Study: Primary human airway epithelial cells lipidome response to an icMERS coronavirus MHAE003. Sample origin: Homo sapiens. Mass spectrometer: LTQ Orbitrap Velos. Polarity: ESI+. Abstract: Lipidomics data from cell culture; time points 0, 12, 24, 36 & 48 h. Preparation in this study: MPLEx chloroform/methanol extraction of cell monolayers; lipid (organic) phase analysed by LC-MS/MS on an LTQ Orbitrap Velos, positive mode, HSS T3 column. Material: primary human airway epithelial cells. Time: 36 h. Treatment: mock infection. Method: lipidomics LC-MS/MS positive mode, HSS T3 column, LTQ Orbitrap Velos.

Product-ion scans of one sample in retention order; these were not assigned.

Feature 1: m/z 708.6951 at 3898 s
597.5347 (Intensität 10.3) 653.5972 (Intensität 100.0) 690.7932 (Intensität 2.9) 691.7524 (Intensität 5.4) 692.7158 (Intensität 2.3)

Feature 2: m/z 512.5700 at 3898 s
198.2215 (Intensität 1.4) 199.2249 (Intensität 1.6) 254.2841 (Intensität 10.9) 255.2874 (Intensität 15.1) 256.2911 (Intensität 4.3) 258.2790 (Intensität 1.2) 259.2826 (Intensität 1.4) 268.2998 (Intensität 3.2) 269.3031 (Intensität 4.7) 270.3066 (Intensität 1.3) 282.3156 (Intensität 3.1) 283.3189 (Intensität 5.4) 284.3218 (Intensität 1.7) 296.3309 (Intensität 8.4) 297.3344 (Intensität 16.0) 298.3377 (Intensität 6.2) 301.3293 (Intensität 1.9) 353.3973 (Intensität 1.8) 354.4000 (Intensität 1.0) 493.5532 (Intensität 8.7) 494.5571 (Intensität 9.9) 512.5673 (Intensität 100.0)

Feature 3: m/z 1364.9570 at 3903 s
496.6594 (Intensität 42.4) 565.6461 (Intensität 31.7) 615.4845 (Intensität 70.0) 682.7341 (Intensität 43.4) 744.7040 (Intensität 66.4) 753.4821 (Intensität 63.1) 759.8916 (Intensität 27.8) 768.7315 (Intensität 44.9) 777.6566 (Intensität 27.6) 804.5546 (Intensität 36.5) 970.9598 (Intensität 54.9) 1082.4962 (Intensität 100.0) 1102.1823 (Intensität 27.0) 1142.4117 (Intensität 64.1) 1146.3395 (Intensität 48.7) 1203.0759 (Intensität 74.1) 1205.4156 (Intensität 41.4) 1229.0066 (Intensität 41.8) 1332.2595 (Intensität 41.1) 1335.0326 (Intensität 58.5) 1346.5146 (Intensität 40.2) 1347.6715 (Intensität 57.1)

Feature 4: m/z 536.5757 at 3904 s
268.2917 (Intensität 46.5) 270.2885 (Intensität 6.7) 281.0240 (Intensität 12.8) 284.3218 (Intensität 8.5) 438.5348 (Intensität 20.9) 503.1415 (Intensität 27.2) 517.6512 (Intensität 11.6) 518.9684 (Intensität 100.0) 519.8304 (Intensität 7.5)

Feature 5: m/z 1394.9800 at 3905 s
381.3699 (Intensität 6.8) 547.5600 (Intensität 34.9) 548.5527 (Intensität 21.2) 573.6970 (Intensität 25.9) 575.8215 (Intensität 33.8) 792.5001 (Intensität 16.3) 821.5632 (Intensität 100.0) 822.3887 (Intensität 39.0) 831.6078 (Intensität 7.8) 833.7922 (Intensität 7.5) 836.8619 (Intensität 7.4) 846.8759 (Intensität 10.5) 847.6569 (Intensität 24.2) 848.5757 (Intensität 32.9) 849.6411 (Intensität 78.4) 875.7393 (Intensität 8.3) 939.8486 (Intensität 9.2) 976.8901 (Intensität 6.1) 1110.8253 (Intensität 6.3) 1255.6045 (Intensität 8.1) 1337.3363 (Intensität 7.0) 1338.9678 (Intensität 23.8)

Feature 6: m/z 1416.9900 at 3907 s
545.6029 (Intensität 5.1) 689.4872 (Intensität 11.2) 730.9139 (Intensität 5.1) 734.8514 (Intensität 5.3) 823.4955 (Intensität 6.2) 825.5756 (Intensität 41.2) 827.5988 (Intensität 8.0) 841.6649 (Intensität 5.2) 842.6823 (Intensität 11.4) 843.7046 (Intensität 98.3) 844.6024 (Intensität 7.6) 852.6040 (Intensität 4.3) 853.5598 (Intensität 46.9) 870.6833 (Intensität 19.7) 871.5657 (Intensität 100.0) 1053.0621 (Intensität 9.0) 1097.6407 (Intensität 7.4) 1164.4153 (Intensität 5.2) 1226.2267 (Intensität 8.9) 1358.4246 (Intensität 4.6) 1398.3966 (Intensität 4.8) 1399.4304 (Intensität 6.5)

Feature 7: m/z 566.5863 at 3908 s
95.0856 (Intensität 2.1) 239.2364 (Intensität 2.9) 267.2680 (Intensität 100.0) 282.3154 (Intensität 3.8) 295.2993 (Intensität 2.9) 300.3259 (Intensität 8.6) 310.3102 (Intensität 2.3) 536.5762 (Intensität 2.1) 537.5797 (Intensität 4.5) 538.5867 (Intensität 2.5) 548.5759 (Intensität 11.8) 566.5788 (Intensität 51.1)

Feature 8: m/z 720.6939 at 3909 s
109.1011 (Intensität 2.5) 184.0732 (Intensität 100.0) 702.6711 (Intensität 4.3)

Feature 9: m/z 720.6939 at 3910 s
184.0387 (Intensität 24.6) 423.3969 (Intensität 7.0) 450.3986 (Intensität 6.6) 451.3097 (Intensität 8.0) 549.6613 (Intensität 4.5) 579.6329 (Intensität 8.9) 594.6390 (Intensität 4.0) 601.5889 (Intensität 7.6) 606.8033 (Intensität 4.5) 633.7560 (Intensität 10.9) 644.7821 (Intensität 14.2) 657.8090 (Intensität 4.1) 660.8137 (Intensität 4.6) 662.7432 (Intensität 24.0) 663.7805 (Intensität 6.0) 672.8090 (Intensität 5.7) 675.7634 (Intensität 4.8) 685.8269 (Intensität 17.6) 701.8179 (Intensität 19.9) 702.8289 (Intensität 100.0) 703.7598 (Intensität 35.9) 705.8376 (Intensität 4.3)

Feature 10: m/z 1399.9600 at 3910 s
547.5820 (Intensität 9.5) 548.6922 (Intensität 15.6) 549.5883 (Intensität 12.9) 550.5792 (Intensität 8.6) 575.6716 (Intensität 17.8) 576.5037 (Intensität 30.4) 577.6100 (Intensität 25.9) 578.6332 (Intensität 26.2) 661.9191 (Intensität 5.5) 797.6774 (Intensität 4.4) 821.6945 (Intensität 9.6) 822.6492 (Intensität 29.9) 823.6582 (Intensität 62.4) 824.5283 (Intensität 60.0) 825.5717 (Intensität 26.9) 849.6782 (Intensität 6.8) 850.6477 (Intensität 37.7) 851.7539 (Intensität 100.0) 852.6407 (Intensität 73.5) 853.6624 (Intensität 39.5) 1253.6732 (Intensität 5.4) 1382.5298 (Intensität 9.8)

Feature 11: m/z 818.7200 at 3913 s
184.0944 (Intensität 100.0) 185.0893 (Intensität 15.4) 186.0847 (Intensität 2.0) 633.7441 (Intensität 38.8) 677.7982 (Intensität 5.6) 694.8722 (Intensität 2.4) 706.8387 (Intensität 2.3) 800.8977 (Intensität 20.1)

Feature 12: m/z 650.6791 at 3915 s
264.2818 (Intensität 3.8) 282.2984 (Intensität 4.8) 284.3088 (Intensität 3.4) 368.4424 (Intensität 3.7) 614.7482 (Intensität 4.0) 631.8954 (Intensität 5.6) 632.7753 (Intensität 100.0) 633.7712 (Intensität 5.6)
